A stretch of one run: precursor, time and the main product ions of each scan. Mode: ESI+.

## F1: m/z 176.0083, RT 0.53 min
(95.0088, 100)
(86.0025, 40)
(104.0138, 39)
(116.0051, 27)
(146.0038, 20)
(76.9983, 11)
(107.0002, 11)
(77.9853, 10)
(125.0082, 7)
(86.0367, 5)
(96.0007, 5)
(147.0014, 4)
(93.9157, 4)
(120.9665, 4)
(86.9925, 4)
(108.9924, 3)
(95.1334, 3)
(118.9469, 3)
(95.9572, 2)

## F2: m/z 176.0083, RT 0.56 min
(95.0085, 100)
(116.0042, 65)
(86.0020, 34)
(104.0136, 27)
(107.0016, 14)
(117.9994, 13)
(87.9950, 12)
(125.0101, 12)
(97.0001, 12)
(86.9911, 11)
(116.9954, 11)
(146.0032, 10)
(134.9776, 9)
(95.9972, 7)
(92.9767, 6)
(98.9985, 6)
(95.0841, 6)
(109.9897, 6)
(136.9978, 6)
(94.0012, 6)
(119.9975, 6)
(107.9975, 5)
(89.9809, 5)
(110.9862, 5)
(76.9963, 4)

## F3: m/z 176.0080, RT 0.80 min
(95.0076, 100)
(104.0136, 77)
(146.0073, 31)
(86.9914, 25)
(116.0022, 21)
(94.9902, 20)
(86.0030, 20)
(125.0086, 18)
(76.9982, 10)
(95.9979, 8)
(108.9938, 8)
(106.9993, 8)
(152.9846, 6)
(100.9797, 6)
(69.9789, 6)
(97.9950, 6)
(73.9794, 6)
(105.0077, 4)

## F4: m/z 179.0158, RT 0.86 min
(101.0022, 100)
(159.0088, 38)
(105.0603, 12)
(140.0093, 10)
(141.0079, 10)
(143.0138, 10)
(160.9858, 10)
(142.9733, 6)

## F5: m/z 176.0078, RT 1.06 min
(95.0093, 100)
(86.0038, 43)
(116.0052, 38)
(104.0138, 30)
(146.0038, 16)
(86.9934, 15)
(125.0131, 10)
(85.9868, 9)
(103.9726, 5)
(118.9540, 5)
(78.0004, 5)
(147.0060, 5)
(78.0131, 5)
(109.0236, 5)
(124.9948, 4)
(108.9948, 4)
(136.9972, 4)
(107.0008, 4)
(119.1069, 4)
(77.9833, 3)
(134.9767, 3)
(97.9950, 3)

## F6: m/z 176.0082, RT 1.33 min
(95.0078, 100)
(104.0151, 67)
(86.0042, 62)
(125.0100, 43)
(116.0061, 36)
(97.0138, 16)
(146.0080, 15)
(98.9299, 14)
(77.9772, 10)
(107.0018, 10)
(98.0014, 8)
(116.9941, 8)
(76.9992, 8)
(126.0128, 8)
(108.9920, 8)
(85.9140, 7)
(118.9504, 5)
(86.9244, 5)
(79.0184, 4)
(132.9181, 4)

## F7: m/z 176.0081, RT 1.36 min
(95.0093, 100)
(116.0072, 52)
(86.0032, 50)
(104.0142, 40)
(137.0096, 13)
(125.0130, 11)
(96.0084, 10)
(146.0080, 9)
(86.9897, 6)
(113.0118, 6)
(89.9892, 6)
(99.0038, 5)
(76.9977, 4)
(109.9908, 4)
(95.9907, 4)
(136.9537, 3)

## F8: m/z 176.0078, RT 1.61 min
(95.0090, 100)
(86.0023, 59)
(104.0140, 47)
(116.0051, 29)
(125.0123, 14)
(86.9907, 12)
(76.0197, 7)
(103.9712, 6)
(77.0025, 6)
(97.9911, 6)
(146.0028, 5)
(79.0251, 5)
(77.9874, 5)
(104.1214, 5)
(117.9995, 4)
(95.9763, 4)
(100.9826, 3)
(156.9832, 2)
(120.9587, 2)

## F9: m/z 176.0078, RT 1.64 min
(95.0085, 100)
(104.0135, 28)
(86.0023, 28)
(116.0051, 25)
(125.0094, 9)
(99.0038, 7)
(95.9988, 6)
(129.0048, 5)
(87.9985, 5)
(107.9888, 4)
(72.9927, 4)
(116.9675, 3)
(105.0181, 3)
(90.0023, 3)
(120.0032, 3)
(75.9060, 3)
(86.9937, 3)

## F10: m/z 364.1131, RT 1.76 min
(364.1157, 100)
(230.0568, 79)
(187.0505, 51)
(132.0440, 16)
(346.1056, 8)
(231.0603, 7)
(213.0311, 7)
(229.0602, 3)
(177.0632, 3)
(188.0552, 3)
(157.0410, 2)
(133.0479, 2)
(159.0547, 2)
(201.0633, 2)
(205.0577, 2)
(347.1061, 2)
(231.0309, 2)
(328.0923, 1)
(200.0696, 1)
(346.0401, 1)
(213.0002, 1)
(188.0293, 1)
(188.8085, 1)
(162.0534, 1)
(158.0426, 1)
(144.0429, 1)
(245.0656, 1)
(212.0405, 1)

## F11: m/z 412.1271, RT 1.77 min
(216.0554, 100)
(107.0490, 83)
(133.0622, 73)
(225.0444, 66)
(271.0497, 50)
(207.0343, 36)
(253.0348, 32)
(179.0713, 24)
(209.0525, 22)
(191.0370, 21)
(254.0466, 16)
(227.0563, 16)
(193.0510, 12)
(189.0214, 12)
(307.0466, 10)
(136.0310, 10)
(186.0479, 10)
(243.1467, 9)
(307.9911, 8)
(106.9724, 7)
(225.0021, 7)
(217.0508, 7)
(235.0139, 7)
(155.0197, 6)
(226.0461, 6)
(180.9895, 6)
(105.0684, 6)
(223.0222, 6)

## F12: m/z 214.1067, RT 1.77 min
(95.0084, 100)
(116.0063, 40)
(104.0129, 36)
(86.0029, 31)
(146.0083, 22)
(76.9983, 14)
(107.0002, 13)
(118.0649, 6)
(125.0096, 6)
(86.9926, 5)
(102.9212, 5)
(95.9979, 4)
(137.0030, 4)
(71.9948, 4)
(129.0027, 3)
(107.9906, 3)
(99.9874, 3)
(156.9788, 3)
(72.9919, 3)
(119.1110, 3)
(138.9725, 2)
(127.0008, 2)
(87.9271, 2)

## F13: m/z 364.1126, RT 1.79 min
(364.1162, 100)
(230.0558, 81)
(187.0513, 61)
(185.0802, 46)
(132.0443, 34)
(153.0573, 26)
(125.0596, 20)
(213.0251, 19)
(231.0594, 19)
(346.0993, 17)
(186.0837, 10)
(170.0578, 9)
(154.0667, 9)
(144.0826, 9)
(159.0485, 9)
(139.0408, 7)
(211.0943, 7)
(256.0663, 6)
(212.0436, 6)
(268.0839, 6)
(200.8985, 6)
(203.0508, 6)
(251.0886, 5)
(110.0357, 5)
(338.1731, 5)
(205.0634, 5)
(287.0432, 5)
(133.0462, 4)

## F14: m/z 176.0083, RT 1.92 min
(95.0082, 100)
(104.0153, 54)
(116.0062, 49)
(86.0027, 23)
(125.0108, 16)
(86.9935, 15)
(96.0001, 13)
(105.0142, 11)
(107.0034, 10)
(102.9523, 10)
(97.0037, 7)
(103.9919, 6)
(109.9799, 4)
(86.0602, 4)
(118.0008, 4)
(85.9871, 4)
(136.9666, 4)
(77.9820, 4)
(99.0060, 3)
(107.9918, 3)
(126.0009, 3)
(145.9259, 3)
(105.8774, 3)
(94.9098, 2)
(126.8281, 2)
(145.8915, 2)

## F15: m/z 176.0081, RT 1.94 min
(95.0090, 100)
(104.0135, 57)
(86.0045, 36)
(116.0045, 26)
(125.0110, 14)
(146.0078, 14)
(86.9925, 11)
(108.0095, 8)
(87.9993, 7)
(96.0091, 7)
(77.9861, 7)
(94.9418, 4)
(78.1061, 4)
(103.9825, 4)
(136.9986, 4)
(97.9961, 4)
(106.9858, 3)
(76.9980, 3)
(90.0135, 2)
(88.1112, 1)

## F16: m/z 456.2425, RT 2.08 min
(117.0547, 100)
(439.2172, 94)
(289.1312, 56)
(111.0449, 43)
(99.0435, 41)
(83.0479, 34)
(87.0438, 28)
(217.1035, 22)
(89.0594, 22)
(287.1450, 16)
(456.2419, 16)
(125.0595, 16)
(351.1631, 15)
(135.0647, 13)
(408.1943, 13)
(155.0698, 13)
(440.2254, 12)
(118.0508, 9)
(133.0869, 8)
(195.1300, 8)
(81.0377, 8)
(161.0805, 8)
(143.0674, 7)
(305.1547, 7)
(219.1184, 7)
(333.1526, 7)
(316.1459, 6)
(243.1245, 6)

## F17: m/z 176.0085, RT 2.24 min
(95.0096, 100)
(104.0137, 41)
(86.0045, 39)
(116.0063, 25)
(96.0050, 18)
(86.9919, 11)
(103.9939, 8)
(89.0237, 5)
(125.0092, 5)
(116.1540, 5)
(109.9376, 4)
(95.1040, 4)
(118.9488, 4)
(156.9838, 4)
(107.0002, 4)
(138.0021, 3)
(76.9971, 3)
(105.0016, 3)
(118.9911, 3)
(95.0637, 2)
(121.9181, 2)

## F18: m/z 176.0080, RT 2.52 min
(95.0086, 100)
(86.0031, 52)
(104.0133, 47)
(146.0059, 27)
(76.9964, 26)
(116.0062, 25)
(77.9857, 19)
(137.0015, 14)
(86.9930, 13)
(125.0111, 8)
(95.9985, 8)
(95.9811, 5)
(79.0226, 5)
(155.0156, 4)
(115.0216, 4)
(107.0175, 4)
(106.9990, 4)
(94.9800, 4)
(120.9615, 4)
(109.9817, 3)
(137.9929, 3)
(126.0103, 3)

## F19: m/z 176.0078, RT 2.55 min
(95.0084, 100)
(86.0027, 54)
(104.0130, 50)
(116.0059, 50)
(96.0019, 11)
(76.9977, 10)
(125.0095, 9)
(79.0236, 7)
(146.0068, 7)
(86.9966, 6)
(118.9895, 4)
(110.9889, 4)
(117.0038, 4)
(126.0043, 4)
(109.9885, 3)
(95.1149, 3)
(99.0007, 3)
(77.9883, 3)
(107.0031, 3)
(92.0870, 2)
(97.9918, 2)
(136.9989, 2)
(109.8975, 2)
(113.0179, 2)
(118.9481, 2)
(97.0057, 2)
(96.8659, 2)
(102.9503, 2)

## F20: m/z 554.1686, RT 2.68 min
(385.1140, 100)
(376.1095, 57)
(398.0722, 13)
(390.1026, 13)
(377.1144, 10)
(205.0864, 8)
(151.0406, 8)
(376.3601, 7)
(225.0597, 7)
(283.0471, 7)
(369.1009, 6)
(386.1219, 6)
(252.1094, 6)
(311.1238, 6)
(280.1102, 5)
(184.0062, 5)
(357.0682, 5)
(375.0720, 4)
(149.0601, 4)
(376.3016, 4)
(413.0913, 4)
(380.0751, 4)
(296.1101, 4)
(202.0158, 4)
(284.0623, 4)
(248.0378, 4)
(357.1010, 4)
(365.0284, 4)

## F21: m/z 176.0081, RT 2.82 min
(95.0094, 100)
(116.0063, 38)
(86.0031, 29)
(104.0140, 29)
(146.0081, 8)
(96.0023, 7)
(116.9934, 6)
(107.0014, 5)
(125.0098, 4)
(76.9979, 4)
(118.9772, 3)
(97.9958, 3)
(72.9908, 3)
(107.1061, 3)
(70.9794, 2)
(109.9927, 2)
(100.0036, 2)
(86.0451, 2)
(87.9981, 2)
(89.9118, 2)
(103.9904, 2)
(97.0062, 2)
(134.9765, 2)
(104.0482, 2)
(104.0891, 1)

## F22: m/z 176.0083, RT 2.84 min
(95.0087, 100)
(104.0137, 30)
(116.0050, 26)
(86.0027, 22)
(146.0077, 10)
(86.9925, 9)
(117.0019, 6)
(106.9989, 6)
(97.9974, 5)
(76.9981, 5)
(96.0061, 5)
(118.0262, 4)
(125.0104, 4)
(77.9873, 4)
(76.9838, 3)
(88.9884, 3)
(108.9971, 3)
(137.0038, 3)
(127.0108, 2)
(96.9962, 2)
(96.9404, 2)
(102.9547, 2)
(95.1168, 2)

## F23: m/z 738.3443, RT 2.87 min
(343.1549, 100)
(151.0750, 62)
(327.1598, 55)
(137.0592, 32)
(203.1061, 28)
(271.0973, 16)
(344.1580, 14)
(328.1621, 12)
(152.0797, 7)
(204.1104, 7)
(145.0651, 6)
(257.0800, 6)
(147.0447, 6)
(177.0922, 5)
(256.0729, 5)
(270.0881, 5)
(211.0746, 5)
(171.0824, 5)
(165.0923, 4)
(239.0727, 4)
(240.0764, 4)
(191.1092, 4)
(378.1953, 3)
(272.1028, 3)
(365.1366, 3)
(188.0867, 3)
(179.0704, 3)
(241.0865, 3)

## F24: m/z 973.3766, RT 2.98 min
(487.1965, 100)
(161.0594, 46)
(441.1916, 45)
(443.2072, 36)
(488.2003, 22)
(383.1505, 18)
(391.1759, 17)
(425.1966, 14)
(175.0742, 11)
(459.2050, 10)
(349.1412, 10)
(337.1506, 10)
(442.1961, 9)
(95.0125, 9)
(365.1342, 9)
(367.1529, 8)
(429.1573, 8)
(469.1825, 8)
(444.2146, 7)
(411.1438, 6)
(187.0737, 6)
(147.0808, 6)
(133.0647, 6)
(365.1700, 6)
(315.1182, 5)
(413.1950, 5)
(193.0851, 5)
(155.0848, 5)

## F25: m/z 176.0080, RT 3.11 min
(95.0082, 100)
(116.0049, 74)
(86.0042, 60)
(104.0142, 58)
(146.0065, 31)
(96.0032, 24)
(137.0006, 14)
(77.9867, 12)
(76.9994, 10)
(86.9987, 9)
(125.0093, 7)
(99.9809, 7)
(147.9969, 6)
(79.0214, 6)
(118.9899, 5)
(105.0143, 4)
(136.9145, 4)
(87.9274, 4)
(91.1246, 3)
(126.0061, 3)
(146.9034, 3)

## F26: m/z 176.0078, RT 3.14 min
(95.0092, 100)
(86.0036, 41)
(104.0127, 36)
(116.0038, 27)
(76.9987, 23)
(125.0103, 17)
(96.0034, 13)
(146.0110, 11)
(86.9937, 9)
(79.0190, 9)
(77.9883, 7)
(108.9919, 7)
(107.0004, 6)
(88.0023, 6)
(107.9893, 5)
(118.0043, 4)
(79.0038, 3)
(105.0519, 3)

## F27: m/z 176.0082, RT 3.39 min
(95.0088, 100)
(86.0035, 51)
(116.0054, 49)
(95.9978, 20)
(104.0138, 17)
(146.0074, 10)
(125.0072, 9)
(94.9780, 7)
(142.0678, 7)
(95.0767, 7)
(117.0603, 7)
(95.9729, 6)
(86.9921, 5)
(118.0014, 5)
(109.9855, 5)
(130.0213, 4)
(137.1112, 4)
(155.0122, 4)
(116.9666, 4)
(105.0155, 4)
(76.9961, 4)
(91.9031, 3)
(96.0379, 3)
(118.9480, 3)
(95.0590, 3)
(94.9249, 3)
(125.0895, 2)

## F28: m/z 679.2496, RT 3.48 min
(151.0396, 100)
(679.2581, 61)
(137.0592, 48)
(527.2080, 24)
(555.2025, 16)
(339.1240, 16)
(297.1125, 14)
(293.0834, 14)
(307.0960, 14)
(325.1076, 13)
(191.0715, 12)
(363.1221, 12)
(153.0542, 12)
(259.0992, 11)
(499.1773, 11)
(175.0745, 10)
(152.0433, 10)
(321.1125, 10)
(131.0493, 9)
(362.1149, 9)
(528.2125, 9)
(279.0988, 9)
(364.1315, 8)
(138.0620, 7)
(163.0757, 7)
(265.0866, 7)
(661.2466, 7)
(337.1084, 6)

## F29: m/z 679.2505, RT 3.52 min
(351.1583, 100)
(151.0392, 33)
(137.0598, 24)
(352.1610, 16)
(679.2603, 10)
(297.1133, 9)
(191.0717, 6)
(527.2108, 6)
(364.1303, 6)
(131.0492, 5)
(307.0959, 4)
(511.2065, 4)
(163.0755, 3)
(321.1148, 3)
(325.1087, 3)
(317.1140, 3)
(526.1934, 3)
(285.0831, 3)
(259.0981, 3)
(239.0793, 3)
(152.0417, 3)
(499.1814, 3)
(363.1222, 3)
(321.0687, 3)
(362.1146, 2)
(365.1335, 2)
(537.1980, 2)
(339.1168, 2)

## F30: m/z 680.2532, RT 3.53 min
(351.1583, 100)
(137.0596, 86)
(151.0385, 63)
(297.1120, 36)
(352.1592, 31)
(191.0719, 20)
(159.0439, 18)
(321.1098, 18)
(307.0995, 18)
(309.1156, 15)
(233.0836, 13)
(303.1030, 12)
(265.0824, 10)
(511.2148, 9)
(349.1457, 9)
(335.1303, 9)
(339.1221, 9)
(175.0754, 8)
(131.0441, 8)
(308.1006, 8)
(333.1158, 7)
(521.1915, 7)
(122.0388, 7)
(323.1286, 7)
(347.1269, 7)
(680.2620, 7)
(311.1199, 7)
(315.1147, 7)

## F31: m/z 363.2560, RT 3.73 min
(79.0211, 100)
(231.2117, 19)
(79.0553, 16)
(107.0825, 13)
(81.0692, 10)
(184.1805, 9)
(81.0135, 7)
(135.1197, 7)
(93.0703, 7)
(80.0255, 7)
(80.0570, 6)
(268.2198, 5)
(105.0697, 5)
(157.0164, 5)
(161.1311, 5)
(70.8979, 4)
(91.0412, 3)

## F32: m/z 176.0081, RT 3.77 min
(86.0043, 100)
(95.0083, 98)
(104.0147, 62)
(77.9949, 28)
(116.0057, 21)
(95.1164, 19)
(117.0051, 16)
(96.0060, 13)
(76.9973, 13)
(146.0084, 12)
(86.9922, 12)
(95.9910, 12)
(120.1292, 11)
(99.9895, 9)
(95.0491, 9)
(134.9405, 8)
(79.9944, 7)
(87.0382, 5)

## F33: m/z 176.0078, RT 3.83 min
(95.0092, 100)
(125.0126, 18)
(104.0135, 16)
(86.9927, 15)
(116.0058, 14)
(95.9975, 10)
(85.9909, 9)
(86.0056, 8)
(99.0102, 7)
(117.0084, 6)
(76.9981, 6)
(137.9597, 5)
(137.0066, 3)

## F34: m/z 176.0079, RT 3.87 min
(95.0091, 100)
(104.0148, 40)
(86.0023, 38)
(116.0031, 20)
(76.9999, 16)
(86.9983, 14)
(107.0025, 14)
(78.9847, 11)
(69.9872, 11)
(77.9899, 10)
(96.0008, 9)
(146.0035, 9)
(80.0091, 8)
(102.9513, 8)
(105.9005, 5)

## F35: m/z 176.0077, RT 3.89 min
(95.0087, 100)
(86.0043, 58)
(96.0098, 23)
(116.0044, 21)
(85.9859, 14)
(104.0136, 12)
(125.0110, 11)
(87.9975, 9)
(94.9829, 9)
(146.0081, 9)
(134.9787, 6)
(120.9653, 5)

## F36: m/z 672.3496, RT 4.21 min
(327.1590, 100)
(151.0745, 86)
(137.0588, 58)
(203.1066, 54)
(328.1628, 21)
(188.0829, 13)
(152.0777, 11)
(165.0906, 6)
(204.1089, 5)
(138.0630, 4)
(143.0836, 4)
(284.0995, 4)
(189.0915, 3)
(171.0809, 3)
(91.0541, 2)
(119.0477, 2)
(339.1547, 2)
(271.1010, 2)
(172.0876, 2)
(153.0805, 2)
(253.0872, 2)
(298.1155, 1)
(122.0388, 1)
(326.3889, 1)
(311.1333, 1)
(283.0899, 1)
(239.0704, 1)
(171.0423, 1)

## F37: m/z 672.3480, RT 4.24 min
(151.0741, 100)
(327.1585, 87)
(203.1067, 57)
(137.0593, 54)
(205.1249, 12)
(165.0902, 11)
(328.1617, 11)
(119.0473, 9)
(143.0867, 6)
(171.0798, 6)
(188.0829, 5)
(91.0555, 4)
(138.0578, 4)
(136.0535, 3)
(152.0786, 3)
(253.0787, 3)
(204.1065, 3)
(329.1665, 2)
(145.0640, 2)
(376.1292, 2)
(234.1114, 2)
(144.0674, 2)
(128.0553, 2)
(169.0761, 2)
(283.1010, 2)
(326.8956, 2)
(205.0983, 2)
(172.0851, 2)

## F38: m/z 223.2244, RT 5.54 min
(150.1358, 100)
(149.1325, 30)
(105.0691, 28)
(121.1005, 25)
(81.0704, 21)
(93.0676, 18)
(94.0731, 11)
(107.0840, 11)
(85.9476, 11)
(122.1077, 11)
(148.1176, 10)
(108.0872, 9)
(120.0631, 9)
(182.9564, 9)
(133.1013, 8)
(136.0350, 8)
(96.0887, 7)
(215.9509, 7)
(206.1973, 5)

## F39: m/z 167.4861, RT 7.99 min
(138.0180, 100)
(109.0134, 69)
(108.0170, 51)
(100.9982, 50)
(134.9569, 43)
(111.0028, 37)
(128.9993, 37)
(107.9771, 35)
(116.9787, 34)
(117.0219, 34)
(125.9936, 32)
(136.8938, 30)
(121.9732, 30)
(92.9472, 29)
(100.0006, 29)
(78.0076, 28)
(151.9227, 27)
(106.9797, 26)
(101.9966, 23)
(150.9488, 22)
(138.9839, 21)
(120.9279, 20)
(136.9191, 17)
(89.0038, 16)
(130.9671, 16)
(90.9664, 12)

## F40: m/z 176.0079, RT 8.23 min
(95.0083, 100)
(86.0033, 51)
(116.0069, 40)
(104.0152, 18)
(76.9969, 10)
(107.0008, 8)
(146.0066, 7)
(86.9934, 6)
(96.0046, 6)
(97.0028, 5)
(134.0179, 4)
(117.9986, 3)
(72.9860, 3)
(107.9927, 3)
(104.8611, 3)
(95.1189, 3)
(118.9519, 2)
(156.9854, 2)
(77.9868, 2)
(95.0616, 2)
(106.0290, 2)

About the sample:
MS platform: Maxis II HD Bruker q-TOF
Study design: A spectral library of natural product standards from the NIH NGC collection, analysed by untargeted LC-MS/MS in positive ionization mode. Each run is a pooled well of pure compounds from a 96-well plate, so there are no experimental groups to compare.
This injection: run type: standard; material: 2-hydroxy-4-(4-hydroxyphenyl)butanoic acid
Project: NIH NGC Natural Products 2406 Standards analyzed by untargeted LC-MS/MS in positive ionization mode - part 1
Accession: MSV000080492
